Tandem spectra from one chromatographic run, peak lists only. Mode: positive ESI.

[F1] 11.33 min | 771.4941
picco 122.0954: 10
picco 135.0795: 13
picco 135.1188: 10
picco 151.0782: 9
picco 158.9700: 9
picco 159.1106: 9
picco 177.0869: 11
picco 189.0469: 10
picco 198.9731: 10
picco 226.9519: 70
picco 227.9546: 17
picco 242.9674: 9
picco 252.8694: 10
picco 333.9435: 9
picco 343.1347: 9
picco 355.1835: 9
picco 362.9350: 28
picco 420.8865: 10
picco 430.9145: 23
picco 441.2943: 12
picco 494.5558: 24
picco 498.9027: 23
picco 500.3775: 10
picco 513.2588: 11
picco 517.3475: 9
picco 529.4451: 9
picco 540.8862: 10
picco 566.8877: 24
picco 619.5540: 10
picco 620.0643: 10
picco 634.8661: 11
picco 696.9459: 10
picco 702.8548: 15
picco 765.9592: 12
picco 767.4872: 9
picco 771.4846: 100

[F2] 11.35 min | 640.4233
picco 142.1602: 56
picco 158.9640: 49
picco 226.1237: 48
picco 233.1111: 47
picco 236.9249: 54
picco 265.0970: 49
picco 269.0978: 49
picco 270.2482: 47
picco 283.2693: 65
picco 284.2718: 47
picco 301.1902: 48
picco 307.1534: 46
picco 311.2901: 46
picco 312.2882: 47
picco 354.2688: 45
picco 362.1602: 46
picco 371.1602: 51
picco 387.2013: 66
picco 396.2532: 49
picco 486.2896: 45
picco 488.7812: 53
picco 517.4107: 53
picco 520.5800: 48
picco 569.3179: 100
picco 585.2465: 53
picco 606.4025: 58
picco 611.4020: 51
picco 636.9734: 51
picco 637.3892: 94
picco 637.4349: 68
picco 637.5110: 54
picco 637.8049: 48
picco 638.2522: 53
picco 638.4354: 46
picco 638.5870: 51
picco 638.6451: 79

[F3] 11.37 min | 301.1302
picco 108.0413: 5
picco 113.0569: 4
picco 116.0540: 5
picco 121.9766: 4
picco 144.0982: 4
picco 180.8301: 4
picco 184.8875: 12
picco 185.8830: 4
picco 186.8977: 6
picco 189.0796: 4
picco 191.0083: 4
picco 195.1232: 5
picco 231.0099: 5
picco 232.9755: 5
picco 233.0836: 4
picco 237.9429: 5
picco 238.1456: 4
picco 242.1117: 4
picco 244.8539: 5
picco 252.8787: 4
picco 253.8861: 4
picco 255.1784: 4
picco 258.2012: 4
picco 258.2812: 4
picco 259.9920: 4
picco 260.1300: 4
picco 284.8054: 4
picco 285.1801: 4
picco 298.1994: 5
picco 299.0386: 5
picco 299.1184: 10
picco 299.1487: 5
picco 299.2151: 6
picco 299.3140: 4
picco 299.3459: 7
picco 301.1281: 100

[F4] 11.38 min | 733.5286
picco 81.9779: 10
picco 197.1020: 8
picco 198.0476: 8
picco 226.9533: 40
picco 227.9498: 8
picco 234.1361: 8
picco 254.1557: 8
picco 256.2159: 9
picco 280.1325: 10
picco 301.2126: 9
picco 362.3456: 8
picco 362.9224: 16
picco 363.9271: 9
picco 374.4469: 10
picco 381.2635: 8
picco 428.9352: 9
picco 430.9109: 39
picco 438.5139: 9
picco 461.2910: 8
picco 495.5675: 17
picco 514.4178: 10
picco 644.3630: 10
picco 644.4136: 11
picco 645.5777: 11
picco 653.0971: 11
picco 697.4498: 8
picco 698.4868: 9
picco 700.0176: 9
picco 714.4982: 10
picco 729.4826: 14
picco 729.6813: 9
picco 730.4742: 10
picco 730.5682: 11
picco 731.4825: 11
picco 731.5616: 15
picco 733.5214: 100

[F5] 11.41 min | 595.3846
picco 127.0372: 7
picco 140.1522: 10
picco 184.8854: 15
picco 184.9964: 7
picco 196.9451: 8
picco 217.1018: 8
picco 226.9517: 25
picco 228.1537: 7
picco 254.2742: 8
picco 255.2859: 7
picco 257.1943: 7
picco 284.2877: 8
picco 294.9352: 8
picco 312.1607: 7
picco 331.1841: 7
picco 347.1713: 7
picco 347.8020: 8
picco 362.9282: 9
picco 491.4543: 9
picco 507.2510: 8
picco 523.3021: 7
picco 525.2808: 20
picco 527.2614: 7
picco 527.3345: 9
picco 533.5041: 7
picco 535.3536: 9
picco 550.5784: 7
picco 564.3605: 9
picco 576.5148: 8
picco 582.3403: 8
picco 592.3196: 7
picco 592.3536: 8
picco 593.3709: 12
picco 593.4792: 7
picco 593.6331: 7
picco 595.3793: 100

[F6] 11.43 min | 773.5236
picco 99.0513: 5
picco 122.0980: 5
picco 127.0447: 5
picco 145.0792: 5
picco 158.9625: 12
picco 226.9500: 13
picco 239.2410: 6
picco 287.2047: 5
picco 297.1001: 6
picco 313.2660: 6
picco 315.1675: 5
picco 333.2458: 5
picco 337.2788: 5
picco 362.9269: 6
picco 430.9119: 19
picco 431.2004: 5
picco 435.2310: 5
picco 497.3088: 16
picco 498.3129: 10
picco 498.5170: 4
picco 498.8990: 9
picco 498.9793: 5
picco 517.2714: 15
picco 518.2793: 5
picco 523.2568: 5
picco 564.2237: 10
picco 566.8362: 5
picco 568.8898: 5
picco 572.4651: 5
picco 634.8701: 4
picco 708.4875: 7
picco 767.5223: 5
picco 769.4507: 5
picco 771.2044: 6
picco 771.4901: 40
picco 773.5157: 100

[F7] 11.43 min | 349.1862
picco 212.2410: 6
picco 281.9103: 5
picco 299.8577: 9
picco 347.1283: 9
picco 347.1889: 6
picco 347.2374: 6
picco 349.1820: 100

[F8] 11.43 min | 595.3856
picco 139.0518: 7
picco 155.0643: 7
picco 158.9630: 10
picco 184.8867: 10
picco 208.1351: 6
picco 226.9448: 8
picco 229.1026: 8
picco 233.0923: 7
picco 240.2660: 8
picco 241.1306: 7
picco 252.8712: 6
picco 282.3215: 12
picco 283.2714: 7
picco 297.2271: 7
picco 310.3175: 7
picco 320.8674: 9
picco 325.2172: 6
picco 331.1771: 9
picco 347.1715: 8
picco 358.2235: 7
picco 362.9224: 11
picco 388.8666: 6
picco 456.8469: 11
picco 460.9141: 8
picco 494.5624: 8
picco 525.2905: 16
picco 526.2869: 7
picco 527.3027: 7
picco 530.4517: 8
picco 537.3036: 7
picco 555.0099: 6
picco 593.3546: 8
picco 593.4103: 7
picco 593.4653: 10
picco 593.8710: 6
picco 595.3799: 100

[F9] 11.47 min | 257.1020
picco 129.9842: 4
picco 169.1789: 4
picco 173.1051: 4
picco 177.1135: 4
picco 186.0217: 4
picco 187.0574: 7
picco 187.0955: 4
picco 189.0867: 3
picco 190.1596: 4
picco 190.8739: 4
picco 200.2132: 3
picco 215.0534: 6
picco 239.1582: 4
picco 242.1492: 4
picco 242.9706: 3
picco 255.1201: 6
picco 255.1637: 4
picco 257.0989: 100

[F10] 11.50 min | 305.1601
picco 171.1361: 5
picco 207.0980: 6
picco 230.0036: 5
picco 275.1383: 5
picco 289.1884: 4
picco 303.1058: 11
picco 303.1392: 5
picco 305.1563: 100

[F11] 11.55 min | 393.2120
picco 90.9773: 5
picco 121.0883: 5
picco 123.1159: 5
picco 124.1250: 5
picco 127.0220: 6
picco 158.9631: 9
picco 182.9106: 6
picco 226.9544: 4
picco 254.9819: 5
picco 307.8135: 5
picco 323.1222: 7
picco 347.1765: 6
picco 348.8362: 5
picco 390.2744: 5
picco 390.3668: 10
picco 391.1852: 5
picco 391.3712: 13
picco 393.2093: 100

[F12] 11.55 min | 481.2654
picco 208.9493: 6
picco 221.1832: 6
picco 239.2500: 7
picco 242.2864: 8
picco 243.2842: 7
picco 256.2993: 6
picco 257.2975: 7
picco 271.3195: 8
picco 275.2611: 7
picco 347.0282: 6
picco 385.3087: 6
picco 414.2458: 10
picco 439.3946: 6
picco 441.1318: 8
picco 441.2993: 14
picco 442.2737: 8
picco 442.3051: 6
picco 446.0697: 8
picco 474.8334: 8
picco 478.3832: 6
picco 478.5051: 7
picco 479.2362: 4
picco 479.3968: 7
picco 479.4590: 8
picco 481.2622: 100

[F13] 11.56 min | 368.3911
picco 97.8687: 8
picco 184.8916: 8
picco 200.0163: 9
picco 210.0208: 8
picco 235.1335: 7
picco 252.8760: 7
picco 253.1134: 10
picco 253.8835: 9
picco 256.2628: 10
picco 256.2865: 10
picco 300.2243: 8
picco 301.1768: 8
picco 312.3262: 9
picco 313.3306: 10
picco 368.3893: 100

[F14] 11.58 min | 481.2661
picco 197.9666: 10
picco 254.2862: 10
picco 256.2608: 7
picco 260.0822: 12
picco 277.9818: 9
picco 290.3000: 10
picco 311.2061: 8
picco 332.3417: 9
picco 411.3139: 9
picco 441.2942: 19
picco 442.3047: 7
picco 456.6526: 11
picco 478.2218: 7
picco 478.2567: 9
picco 478.3132: 8
picco 479.2603: 7
picco 479.4121: 7
picco 479.5240: 13
picco 479.5676: 10
picco 479.7463: 9
picco 481.2630: 100

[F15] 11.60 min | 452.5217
picco 123.0889: 2
picco 133.0925: 3
picco 150.0155: 2
picco 178.9824: 3
picco 184.8827: 3
picco 187.0369: 4
picco 188.1006: 3
picco 189.0955: 4
picco 225.0678: 2
picco 226.9490: 3
picco 238.0867: 2
picco 243.9448: 3
picco 257.1687: 2
picco 261.1287: 2
picco 273.0674: 3
picco 290.1667: 2
picco 305.1467: 3
picco 378.7524: 3
picco 383.1808: 2
picco 385.1351: 2
picco 386.9887: 3
picco 390.3198: 3
picco 391.3861: 3
picco 392.6786: 3
picco 410.9815: 3
picco 411.3608: 2
picco 412.3019: 2
picco 413.2502: 2
picco 414.9612: 2
picco 419.2675: 3
picco 419.7427: 3
picco 420.2117: 2
picco 449.2800: 5
picco 450.1417: 3
picco 450.2008: 5
picco 452.5175: 100

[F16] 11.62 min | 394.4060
picco 81.1025: 2
picco 118.0714: 2
picco 130.1579: 4
picco 158.9640: 7
picco 163.8215: 2
picco 170.0103: 2
picco 172.0901: 2
picco 176.9752: 1
picco 179.1396: 1
picco 186.1432: 2
picco 190.9007: 3
picco 197.1882: 2
picco 199.1888: 2
picco 208.7672: 1
picco 212.1945: 2
picco 217.9178: 2
picco 226.2188: 2
picco 226.9510: 8
picco 227.9583: 2
picco 263.9892: 3
picco 271.0660: 2
picco 324.3204: 2
picco 325.2314: 2
picco 327.0537: 2
picco 352.1172: 2
picco 362.6935: 2
picco 377.7925: 2
picco 379.3376: 2
picco 391.2209: 2
picco 391.6934: 2
picco 392.3318: 2
picco 392.3593: 2
picco 392.4382: 2
picco 394.4021: 100

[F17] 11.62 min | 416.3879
picco 127.1426: 6
picco 149.0174: 6
picco 165.1257: 5
picco 187.0159: 4
picco 233.1439: 5
picco 259.2828: 5
picco 290.0956: 5
picco 345.2383: 5
picco 349.1688: 5
picco 354.2416: 5
picco 384.2023: 5
picco 385.2133: 5
picco 413.3213: 5
picco 414.2436: 3
picco 416.3831: 100

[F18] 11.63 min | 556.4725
picco 158.9746: 10
picco 164.1145: 8
picco 165.1257: 8
picco 167.0700: 15
picco 221.1261: 8
picco 226.9504: 11
picco 230.9308: 9
picco 239.0797: 8
picco 243.0970: 8
picco 250.2801: 12
picco 272.2404: 9
picco 274.2637: 9
picco 282.3080: 11
picco 283.3121: 9
picco 300.2817: 9
picco 331.1624: 8
picco 354.1330: 9
picco 362.1176: 9
picco 362.9398: 8
picco 391.1067: 10
picco 420.9996: 9
picco 426.7484: 9
picco 431.9073: 9
picco 488.1905: 8
picco 492.4432: 8
picco 512.8425: 10
picco 516.5100: 10
picco 524.8513: 8
picco 529.3383: 8
picco 553.3682: 13
picco 553.5057: 10
picco 553.8750: 13
picco 554.3833: 9
picco 554.9019: 10
picco 556.4645: 100

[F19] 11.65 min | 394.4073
picco 130.1573: 4
picco 134.1165: 2
picco 145.1273: 3
picco 147.1169: 2
picco 156.1358: 2
picco 158.9654: 7
picco 170.1519: 2
picco 184.1666: 2
picco 189.0942: 2
picco 192.0990: 2
picco 213.2079: 2
picco 226.2222: 2
picco 226.9516: 7
picco 227.9587: 2
picco 229.0688: 2
picco 240.2367: 3
picco 267.1974: 2
picco 267.9788: 2
picco 270.3002: 2
picco 283.2723: 3
picco 306.1668: 2
picco 307.0799: 2
picco 350.0891: 2
picco 350.2790: 2
picco 351.1772: 2
picco 354.0961: 2
picco 362.1977: 2
picco 366.4104: 2
picco 376.2357: 2
picco 380.2846: 2
picco 390.8673: 2
picco 391.9895: 2
picco 392.1984: 3
picco 392.2475: 2
picco 394.4033: 100

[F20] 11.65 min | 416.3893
picco 149.0228: 4
picco 228.9544: 6
picco 237.0809: 6
picco 288.9717: 8
picco 346.1529: 4
picco 384.2068: 4
picco 413.2974: 4
picco 414.2982: 4
picco 416.3845: 100

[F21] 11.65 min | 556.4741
picco 129.9816: 9
picco 134.9128: 9
picco 156.9861: 10
picco 184.0964: 8
picco 213.2369: 7
picco 222.1516: 9
picco 226.9507: 14
picco 232.1819: 8
picco 255.2832: 7
picco 265.9569: 7
picco 273.1873: 10
picco 282.3185: 7
picco 343.1342: 10
picco 352.8950: 7
picco 354.7893: 9
picco 381.3488: 8
picco 386.1481: 9
picco 398.2480: 9
picco 401.2483: 9
picco 419.9107: 8
picco 421.2208: 8
picco 422.2303: 11
picco 422.8890: 9
picco 431.1638: 10
picco 467.1440: 11
picco 490.4277: 8
picco 491.2743: 8
picco 513.3753: 14
picco 515.3795: 10
picco 516.5142: 10
picco 517.5188: 9
picco 536.5479: 9
picco 553.3743: 19
picco 553.6080: 13
picco 554.3300: 11
picco 556.4708: 100

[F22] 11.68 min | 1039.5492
picco 174.0777: 5
picco 219.0890: 5
picco 226.9498: 11
picco 243.9483: 6
picco 276.1824: 5
picco 294.9569: 7
picco 297.1279: 6
picco 353.1791: 5
picco 362.9221: 9
picco 376.2319: 8
picco 396.0863: 5
picco 399.8024: 5
picco 400.1646: 5
picco 428.0616: 5
picco 430.9059: 12
picco 462.1931: 5
picco 466.4001: 5
picco 469.9528: 6
picco 499.2422: 6
picco 546.5052: 6
picco 566.8843: 6
picco 584.3169: 6
picco 635.3361: 5
picco 647.2354: 6
picco 667.3180: 5
picco 708.4565: 5
picco 734.5327: 6
picco 770.8591: 6
picco 782.4547: 5
picco 854.9001: 5
picco 856.0469: 5
picco 907.8505: 8
picco 971.6367: 5
picco 973.7906: 6
picco 1000.5220: 5
picco 1039.5355: 100

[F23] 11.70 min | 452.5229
picco 129.9885: 5
picco 145.0722: 7
picco 184.2126: 6
picco 185.8830: 6
picco 240.9641: 6
picco 242.2893: 12
picco 251.1188: 5
picco 261.0167: 6
picco 307.7744: 5
picco 352.3719: 5
picco 365.1354: 5
picco 387.2284: 5
picco 413.2757: 6
picco 419.2585: 5
picco 435.9627: 5
picco 449.3556: 5
picco 449.4167: 5
picco 452.5172: 100

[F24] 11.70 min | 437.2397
picco 132.1005: 8
picco 242.2758: 7
picco 243.2153: 8
picco 320.8857: 8
picco 347.1646: 6
picco 357.2755: 6
picco 358.2128: 6
picco 371.8287: 8
picco 396.2607: 6
picco 401.0332: 6
picco 434.3021: 9
picco 435.2026: 6
picco 435.2399: 6
picco 435.2934: 8
picco 435.3492: 7
picco 437.2351: 100

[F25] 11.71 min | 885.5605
picco 123.0428: 10
picco 175.9497: 8
picco 203.1382: 9
picco 216.9087: 8
picco 223.1495: 9
picco 226.9503: 34
picco 265.9692: 8
picco 270.9781: 10
picco 305.1717: 9
picco 319.2194: 8
picco 360.2686: 9
picco 362.9242: 13
picco 430.9160: 12
picco 467.3979: 10
picco 470.3457: 8
picco 488.4113: 8
picco 494.5648: 12
picco 495.5682: 13
picco 519.3134: 7
picco 531.5303: 9
picco 549.4872: 9
picco 550.2853: 8
picco 590.1819: 8
picco 612.3073: 9
picco 619.3700: 8
picco 626.7322: 7
picco 634.3635: 7
picco 677.8683: 8
picco 695.6008: 8
picco 733.0235: 7
picco 739.2495: 8
picco 816.5109: 10
picco 883.6302: 10
picco 883.6815: 9
picco 883.6998: 12
picco 885.5492: 100

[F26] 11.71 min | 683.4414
picco 122.0975: 8
picco 177.1662: 8
picco 194.1236: 8
picco 227.9527: 9
picco 242.9206: 8
picco 262.0982: 7
picco 265.9530: 8
picco 279.0476: 8
picco 283.2657: 8
picco 317.1143: 8
picco 330.2510: 8
picco 331.1806: 9
picco 373.1539: 8
picco 391.2061: 8
picco 412.9052: 8
picco 430.9115: 7
picco 439.2017: 8
picco 457.2688: 8
picco 472.2684: 9
picco 477.2293: 8
picco 494.5775: 8
picco 519.4722: 12
picco 521.2200: 7
picco 544.2374: 8
picco 590.8687: 10
picco 603.4210: 8
picco 613.3492: 9
picco 614.5040: 8
picco 617.3508: 7
picco 617.4150: 7
picco 620.5345: 9
picco 645.3333: 8
picco 651.7956: 7
picco 663.7053: 9
picco 681.3734: 14
picco 683.4323: 100

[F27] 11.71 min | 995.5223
picco 189.9672: 9
picco 216.9228: 8
picco 226.9488: 22
picco 253.0812: 8
picco 295.1929: 8
picco 303.0961: 10
picco 313.2770: 10
picco 343.2191: 8
picco 347.1424: 9
picco 362.9313: 17
picco 388.2238: 8
picco 406.1710: 9
picco 430.9096: 14
picco 440.1532: 7
picco 441.3106: 9
picco 463.2636: 9
picco 464.2365: 8
picco 510.1608: 7
picco 544.3766: 8
picco 578.4243: 10
picco 614.2985: 9
picco 633.9526: 7
picco 636.8724: 7
picco 642.3184: 7
picco 654.5066: 7
picco 661.2603: 8
picco 692.3501: 7
picco 692.4915: 9
picco 692.8303: 7
picco 789.8153: 7
picco 817.7333: 8
picco 857.6376: 8
picco 935.4788: 12
picco 991.9352: 7
picco 992.6475: 10
picco 995.5142: 100

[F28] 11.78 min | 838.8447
picco 127.1140: 6
picco 147.1197: 6
picco 158.9610: 14
picco 173.0786: 100
picco 174.0811: 9
picco 175.1190: 8
picco 176.1430: 5
picco 177.1355: 5
picco 178.1269: 5
picco 178.1619: 5
picco 179.1590: 7
picco 187.1473: 7
picco 223.0935: 7
picco 226.9493: 44
picco 227.1427: 6
picco 259.9220: 5
picco 313.2761: 5
picco 321.2003: 7
picco 323.2796: 6
picco 362.9244: 7
picco 430.9192: 18
picco 433.2419: 6
picco 498.8956: 6
picco 566.8911: 14
picco 581.3827: 6
picco 588.4632: 6
picco 598.3875: 6
picco 613.5231: 5
picco 617.3769: 5
picco 634.8818: 11
picco 638.4116: 6
picco 685.4327: 8
picco 701.4169: 5
picco 702.8585: 14
picco 703.8707: 7
picco 771.5334: 6

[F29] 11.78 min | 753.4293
picco 93.0563: 7
picco 114.1262: 7
picco 121.0138: 6
picco 129.9888: 10
picco 156.9840: 10
picco 158.9644: 6
picco 189.0772: 6
picco 206.1394: 8
picco 226.9497: 15
picco 242.9335: 7
picco 264.9322: 7
picco 269.1406: 8
picco 303.9463: 9
picco 329.0629: 7
picco 333.1516: 7
picco 345.2028: 7
picco 355.2402: 8
picco 362.9245: 7
picco 366.1561: 8
picco 425.7352: 7
picco 449.2574: 9
picco 496.2802: 7
picco 518.1904: 7
picco 571.7961: 9
picco 627.3367: 6
picco 665.1313: 8
picco 683.4280: 8
picco 685.3737: 7
picco 685.4393: 100
picco 686.4343: 42
picco 687.4440: 25
picco 710.4153: 6
picco 738.5587: 7
picco 749.9825: 7
picco 750.5314: 7
picco 753.4227: 12

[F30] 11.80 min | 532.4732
picco 158.9603: 6
picco 189.0168: 7
picco 191.0333: 5
picco 199.0602: 6
picco 201.8583: 5
picco 226.9497: 27
picco 276.1068: 7
picco 305.1518: 5
picco 398.3479: 5
picco 409.1813: 6
picco 420.9887: 5
picco 430.9247: 7
picco 464.2885: 7
picco 468.2509: 6
picco 477.2516: 8
picco 518.4889: 5
picco 529.2804: 6
picco 529.3603: 7
picco 529.4039: 5
picco 529.4590: 6
picco 529.8162: 5
picco 530.3111: 7
picco 530.3799: 5
picco 530.4153: 5
picco 530.4899: 6
picco 530.5219: 4
picco 532.4671: 100

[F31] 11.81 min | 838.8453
picco 91.8754: 6
picco 134.0936: 5
picco 140.1456: 5
picco 158.9609: 15
picco 159.0880: 5
picco 172.9297: 5
picco 173.0778: 100
picco 174.0789: 21
picco 175.1197: 5
picco 176.1612: 5
picco 179.1188: 5
picco 226.9518: 40
picco 232.9137: 5
picco 265.9624: 5
picco 337.0751: 5
picco 347.2503: 5
picco 362.9298: 9
picco 373.1582: 6
picco 379.9398: 6
picco 397.1452: 5
picco 430.9128: 19
picco 469.9104: 5
picco 498.9140: 5
picco 532.4639: 5
picco 566.8831: 11
picco 574.1680: 5
picco 634.8796: 14
picco 635.8841: 5
picco 685.4126: 6
picco 686.4680: 5
picco 701.5721: 5
picco 702.8710: 11
picco 770.8474: 7
picco 817.5579: 5
picco 835.4879: 8
picco 836.7269: 5

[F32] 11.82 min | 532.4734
picco 67.0534: 9
picco 90.9734: 6
picco 158.9650: 9
picco 184.8859: 6
picco 207.1347: 5
picco 226.9518: 24
picco 243.9393: 8
picco 284.2952: 12
picco 303.1379: 7
picco 353.0636: 6
picco 367.1121: 7
picco 369.7978: 7
picco 394.1680: 7
picco 408.4528: 5
picco 415.1246: 5
picco 437.2314: 7
picco 444.3179: 6
picco 446.3633: 6
picco 471.1751: 7
picco 497.4301: 5
picco 529.3076: 6
picco 529.4214: 9
picco 529.8146: 11
picco 530.3228: 6
picco 530.3608: 5
picco 530.4005: 5
picco 530.5125: 6
picco 530.8243: 8
picco 532.4678: 100

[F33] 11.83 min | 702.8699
picco 130.1566: 16
picco 158.9656: 31
picco 226.9502: 79
picco 233.1567: 15
picco 251.0465: 15
picco 292.9644: 13
picco 294.8410: 11
picco 295.0119: 11
picco 295.9356: 13
picco 307.1116: 12
picco 354.0778: 12
picco 362.9228: 39
picco 366.2165: 12
picco 383.1266: 13
picco 420.3354: 14
picco 430.9167: 99
picco 431.9188: 12
picco 439.2007: 79
picco 441.9424: 14
picco 462.4290: 16
picco 491.4336: 13
picco 495.0935: 13
picco 495.2669: 100
picco 498.9025: 30
picco 551.3253: 71
picco 566.8853: 23
picco 595.3914: 12
picco 607.3854: 32
picco 643.4320: 12
picco 656.6371: 12
picco 663.4525: 93
picco 685.4153: 14
picco 699.3924: 25
picco 699.4954: 30
picco 699.5400: 15
picco 699.9911: 12

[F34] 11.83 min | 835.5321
picco 158.9654: 16
picco 171.0634: 6
picco 172.0122: 6
picco 172.8642: 5
picco 173.0782: 100
picco 174.0823: 7
picco 174.1304: 6
picco 176.1407: 12
picco 177.1387: 6
picco 206.8999: 7
picco 216.9287: 6
picco 216.9822: 8
picco 226.9497: 34
picco 252.1387: 6
picco 325.2610: 6
picco 352.9028: 6
picco 362.9196: 15
picco 371.1730: 6
picco 429.2570: 5
picco 430.9098: 9
picco 432.9306: 5
picco 441.2398: 6
picco 466.2330: 6
picco 498.8908: 5
picco 549.4849: 6
picco 566.8856: 25
picco 634.8793: 6
picco 685.4407: 15
picco 687.5881: 6
picco 702.0251: 5
picco 702.8624: 6
picco 730.5990: 6
picco 770.8138: 6
picco 771.4777: 7
picco 818.0071: 5
picco 832.4775: 6

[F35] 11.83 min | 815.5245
picco 89.0962: 10
picco 135.1072: 9
picco 136.1131: 14
picco 137.1530: 8
picco 148.1235: 9
picco 150.1263: 100
picco 151.1259: 15
picco 153.1351: 11
picco 159.9728: 9
picco 187.0545: 10
picco 220.1009: 10
picco 270.9750: 11
picco 336.9872: 10
picco 363.9197: 9
picco 372.1591: 9
picco 390.2816: 10
picco 401.2726: 9
picco 462.9813: 9
picco 485.2938: 11
picco 502.8959: 13
picco 515.8862: 9
picco 532.4901: 14
picco 540.3307: 13
picco 559.2814: 16
picco 604.5170: 9
picco 608.3890: 9
picco 627.5152: 8
picco 639.4269: 9
picco 663.4581: 9
picco 677.9466: 10
picco 685.4282: 28
picco 745.4372: 14
picco 791.3380: 9
picco 797.1826: 9
picco 811.5780: 9
picco 812.5834: 13

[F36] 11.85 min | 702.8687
picco 158.9605: 12
picco 167.1116: 5
picco 226.9510: 33
picco 294.9313: 6
picco 295.9458: 5
picco 362.9296: 59
picco 363.0014: 6
picco 366.9710: 6
picco 383.1472: 5
picco 396.7405: 5
picco 430.9146: 100
picco 439.1965: 10
picco 453.0909: 5
picco 495.2615: 44
picco 496.2722: 7
picco 498.8980: 21
picco 551.3251: 20
picco 566.8870: 26
picco 567.9152: 5
picco 568.8975: 6
picco 579.5165: 5
picco 607.3946: 11
picco 634.8743: 7
picco 663.4510: 76
picco 664.4639: 6
picco 665.9261: 5
picco 675.4769: 5
picco 698.9882: 11
picco 699.4008: 7
picco 699.4708: 7
picco 699.5717: 15
picco 699.6857: 7
picco 699.9785: 6
picco 700.4761: 6
picco 700.5663: 16
picco 701.2870: 5

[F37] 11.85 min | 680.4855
picco 122.0954: 6
picco 253.8830: 6
picco 307.1150: 5
picco 379.0905: 6
picco 381.0033: 6
picco 383.1398: 9
picco 399.2021: 6
picco 410.2567: 6
picco 427.3870: 6
picco 439.2032: 44
picco 439.2687: 6
picco 440.2067: 13
picco 441.2131: 5
picco 495.2643: 100
picco 496.2690: 26
picco 497.2749: 10
picco 544.9019: 5
picco 546.1756: 6
picco 550.0569: 6
picco 551.3262: 30
picco 552.3326: 26
picco 567.5674: 9
picco 607.3939: 17
picco 608.3956: 10
picco 613.3353: 7
picco 663.4531: 88
picco 664.4543: 58
picco 665.4529: 17
picco 666.4513: 5
picco 677.4619: 8
picco 677.4991: 8
picco 677.9829: 7
picco 678.4089: 6
picco 678.4916: 9
picco 678.6567: 7
picco 678.9487: 6

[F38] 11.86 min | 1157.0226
picco 158.1129: 7
picco 211.1497: 6
picco 226.9500: 20
picco 253.2777: 7
picco 272.2082: 6
picco 305.0537: 6
picco 314.1197: 7
picco 358.1678: 6
picco 391.2101: 5
picco 398.2047: 8
picco 434.2236: 6
picco 492.2943: 6
picco 493.7570: 5
picco 494.5631: 100
picco 495.5697: 51
picco 496.5724: 14
picco 498.2515: 7
picco 498.3004: 7
picco 498.5803: 11
picco 498.8966: 6
picco 503.2440: 6
picco 508.3646: 6
picco 517.0530: 7
picco 524.9073: 6
picco 541.9002: 7
picco 543.9684: 7
picco 551.5049: 6
picco 654.5478: 6
picco 663.4581: 6
picco 664.4683: 6
picco 719.4600: 6
picco 851.8138: 6
picco 913.9567: 6
picco 944.5513: 6
picco 984.3221: 6
picco 1109.5564: 7

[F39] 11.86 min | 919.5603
picco 143.9168: 7
picco 158.9624: 9
picco 164.1175: 7
picco 183.0961: 10
picco 199.0713: 7
picco 226.9521: 8
picco 253.1827: 7
picco 257.0986: 100
picco 258.7773: 8
picco 259.0830: 27
picco 260.0756: 8
picco 261.1345: 11
picco 263.1252: 8
picco 263.1644: 8
picco 277.1659: 8
picco 331.1017: 7
picco 373.2349: 8
picco 430.9118: 9
picco 456.8479: 11
picco 491.4380: 7
picco 506.3518: 7
picco 520.2258: 7
picco 530.8472: 8
picco 560.2703: 8
picco 561.2222: 7
picco 626.8024: 9
picco 636.2552: 7
picco 677.4025: 8
picco 685.4333: 11
picco 686.4300: 8
picco 715.8611: 8
picco 729.5902: 7
picco 830.1879: 7
picco 836.5941: 8
picco 917.6196: 8
picco 919.5715: 18

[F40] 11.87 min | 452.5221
picco 149.0301: 5
picco 158.9623: 3
picco 173.0734: 4
picco 205.0402: 4
picco 207.2090: 3
picco 216.9233: 4
picco 218.9153: 3
picco 226.9482: 8
picco 228.9544: 3
picco 257.9262: 4
picco 258.2747: 4
picco 261.0134: 4
picco 268.8592: 3
picco 315.1010: 4
picco 324.1597: 3
picco 328.2899: 3
picco 336.2201: 4
picco 351.1512: 5
picco 362.9215: 4
picco 371.1726: 4
picco 381.3070: 4
picco 385.1677: 5
picco 385.3077: 3
picco 387.2009: 3
picco 389.0948: 4
picco 414.2618: 3
picco 417.1908: 4
picco 421.2331: 3
picco 431.4242: 3
picco 440.2867: 4
picco 450.2439: 4
picco 450.2854: 3
picco 450.3789: 3
picco 450.7570: 6
picco 450.7973: 3
picco 452.5171: 100

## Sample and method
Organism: Cyanobacteria
Mass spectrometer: maXis
Preparation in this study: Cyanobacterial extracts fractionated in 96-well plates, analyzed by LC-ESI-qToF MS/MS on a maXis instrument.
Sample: method: LC-ESI-qToF MS/MS, maXis
Data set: Cyanobacteria
